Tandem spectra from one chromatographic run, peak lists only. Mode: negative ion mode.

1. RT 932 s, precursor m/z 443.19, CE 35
142.89 (289), 160.93 (519), 162.93 (175), 218.90 (763), 220.77 (999), 221.98 (390), 222.89 (244), 236.92 (533), 281.10 (289), 353.02 (294), 396.85 (605), 397.91 (300), 399.00 (330), 425.05 (224)

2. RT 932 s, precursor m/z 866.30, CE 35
322.00 (81), 465.15 (215), 506.97 (136), 524.78 (384), 645.02 (82), 668.07 (999), 669.22 (317), 710.09 (693), 711.10 (243), 818.43 (226), 820.07 (294), 821.10 (68), 846.40 (73), 848.17 (71)

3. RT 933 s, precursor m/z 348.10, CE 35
207.01 (998), 208.02 (45), 278.88 (21), 290.87 (235), 302.85 (28), 304.01 (999), 305.04 (58)

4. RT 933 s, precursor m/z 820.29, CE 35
257.12 (36), 259.05 (151), 319.13 (76), 337.06 (94), 383.12 (87), 516.95 (52), 600.96 (343), 602.03 (53), 618.97 (999), 620.00 (144), 678.98 (257), 680.12 (73), 772.75 (35), 773.86 (50)

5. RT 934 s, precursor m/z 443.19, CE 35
161.08 (181), 219.07 (322), 220.96 (999), 221.95 (188), 222.98 (177), 237.02 (191), 353.01 (187), 356.88 (158), 386.82 (181), 396.61 (599), 397.78 (169), 404.99 (160), 425.05 (281), 425.87 (166)

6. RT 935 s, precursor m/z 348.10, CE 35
207.01 (952), 207.97 (51), 278.95 (33), 290.86 (232), 302.92 (30), 304.02 (999), 305.02 (87), 313.09 (26)

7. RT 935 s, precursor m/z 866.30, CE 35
321.89 (107), 506.91 (183), 524.82 (296), 625.74 (119), 668.08 (999), 669.16 (128), 670.23 (89), 710.02 (751), 711.02 (185), 798.90 (83), 817.39 (106), 818.67 (211), 819.97 (193), 848.62 (91)

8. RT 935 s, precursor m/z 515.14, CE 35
160.99 (24), 179.08 (64), 191.03 (192), 322.98 (999), 324.09 (148), 341.02 (313), 342.03 (35), 352.94 (235), 354.01 (47), 395.00 (25), 467.18 (66), 468.09 (33), 468.88 (49)

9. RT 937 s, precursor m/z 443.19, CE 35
158.96 (141), 160.98 (317), 189.15 (245), 204.11 (202), 219.01 (517), 220.68 (999), 223.00 (222), 237.06 (235), 298.96 (206), 306.08 (178), 347.81 (335), 353.19 (161), 374.89 (208), 396.99 (633)

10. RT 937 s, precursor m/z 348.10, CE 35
206.98 (935), 208.08 (36), 278.89 (35), 290.82 (238), 303.95 (999), 305.02 (57), 313.04 (25)

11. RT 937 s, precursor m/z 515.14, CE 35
161.04 (22), 178.94 (61), 190.94 (217), 323.00 (999), 324.03 (154), 341.04 (311), 342.08 (45), 353.00 (267), 353.95 (43), 446.83 (20), 467.12 (64), 468.17 (34), 468.95 (42)

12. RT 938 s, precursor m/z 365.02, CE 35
109.01 (35), 153.02 (619), 153.95 (39), 203.05 (68), 210.88 (863), 211.84 (50), 285.16 (141), 318.96 (46), 319.93 (35), 320.95 (999), 322.00 (133), 329.00 (35), 346.98 (577), 348.03 (130)

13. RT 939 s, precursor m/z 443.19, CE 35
161.05 (315), 219.04 (470), 219.90 (126), 220.89 (585), 221.89 (207), 222.90 (147), 237.06 (293), 299.00 (390), 353.07 (144), 375.08 (653), 376.10 (150), 395.39 (107), 396.97 (999), 398.04 (181)

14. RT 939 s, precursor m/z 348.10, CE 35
206.95 (977), 208.12 (38), 278.89 (21), 290.85 (227), 303.04 (48), 303.97 (999), 305.09 (52), 313.09 (60)

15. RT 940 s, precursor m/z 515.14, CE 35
161.07 (28), 179.00 (59), 190.99 (233), 323.03 (999), 324.12 (144), 335.06 (25), 341.00 (299), 342.17 (42), 352.98 (233), 354.10 (47), 467.07 (35), 468.08 (52), 469.07 (42), 470.02 (20)

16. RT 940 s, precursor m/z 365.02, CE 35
107.89 (34), 152.95 (543), 154.12 (57), 203.06 (107), 210.90 (981), 212.01 (48), 285.07 (153), 306.62 (37), 319.80 (63), 320.98 (999), 322.07 (171), 329.16 (43), 346.94 (733), 348.02 (75)

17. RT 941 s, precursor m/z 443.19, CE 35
160.89 (140), 179.05 (114), 219.05 (456), 220.91 (739), 221.98 (183), 222.86 (210), 237.07 (426), 281.18 (160), 299.02 (334), 374.91 (727), 376.07 (185), 396.97 (999), 397.99 (261), 405.04 (166)

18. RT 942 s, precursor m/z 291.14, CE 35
119.06 (193), 120.13 (29), 126.96 (701), 128.04 (177), 145.10 (122), 161.02 (29), 171.03 (999), 172.06 (98), 202.98 (79), 221.77 (98), 222.87 (153)

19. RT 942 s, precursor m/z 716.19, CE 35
433.08 (999), 434.16 (196), 594.88 (762), 595.93 (114), 668.79 (35), 671.01 (44)

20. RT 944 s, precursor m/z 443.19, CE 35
160.92 (101), 218.85 (241), 220.02 (97), 220.88 (463), 223.02 (113), 236.98 (231), 299.06 (160), 369.07 (117), 375.02 (442), 395.29 (113), 395.96 (105), 397.03 (999), 398.80 (103), 405.10 (101)

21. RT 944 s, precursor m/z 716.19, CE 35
433.01 (999), 433.98 (198), 594.78 (751), 595.96 (155), 668.99 (22), 669.92 (21), 671.01 (22)

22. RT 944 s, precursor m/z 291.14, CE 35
118.94 (160), 119.96 (38), 126.99 (691), 127.97 (165), 144.93 (143), 162.98 (21), 171.05 (999), 171.95 (70), 203.09 (68), 221.70 (83), 222.84 (108)

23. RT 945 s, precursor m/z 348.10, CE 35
206.94 (999), 208.04 (51), 278.81 (24), 290.81 (218), 302.90 (28), 304.04 (987), 305.00 (96), 312.98 (91)

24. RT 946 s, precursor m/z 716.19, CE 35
433.02 (999), 434.12 (178), 594.84 (798), 595.93 (137), 670.92 (25)

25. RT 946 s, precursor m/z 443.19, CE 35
161.02 (212), 218.96 (213), 220.87 (634), 221.81 (111), 237.10 (110), 280.97 (115), 298.99 (179), 369.07 (219), 375.08 (489), 396.07 (327), 397.03 (999), 398.04 (140), 404.90 (127), 424.99 (109)

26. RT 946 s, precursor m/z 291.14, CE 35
119.06 (220), 120.03 (20), 126.93 (721), 127.93 (150), 144.36 (20), 145.07 (132), 160.92 (37), 170.97 (999), 172.08 (70), 202.99 (67), 221.79 (95), 222.89 (99)

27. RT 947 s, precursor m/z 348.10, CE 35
207.01 (982), 208.03 (48), 278.91 (33), 290.93 (204), 302.95 (25), 304.05 (999), 304.98 (65), 313.03 (76)

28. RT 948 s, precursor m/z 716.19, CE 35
433.00 (999), 434.06 (167), 594.31 (85), 594.91 (673), 595.94 (121), 671.07 (24)

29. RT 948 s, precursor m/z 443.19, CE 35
142.88 (129), 161.09 (96), 162.87 (114), 218.91 (158), 220.97 (549), 223.04 (106), 237.04 (155), 281.05 (105), 299.08 (142), 369.31 (99), 374.88 (390), 397.03 (999), 398.13 (118), 400.14 (135)

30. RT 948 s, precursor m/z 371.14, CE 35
148.96 (77), 163.00 (78), 208.96 (999), 210.07 (106), 324.96 (189), 325.96 (27)

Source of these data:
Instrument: Thermo Scientific LTQ FT
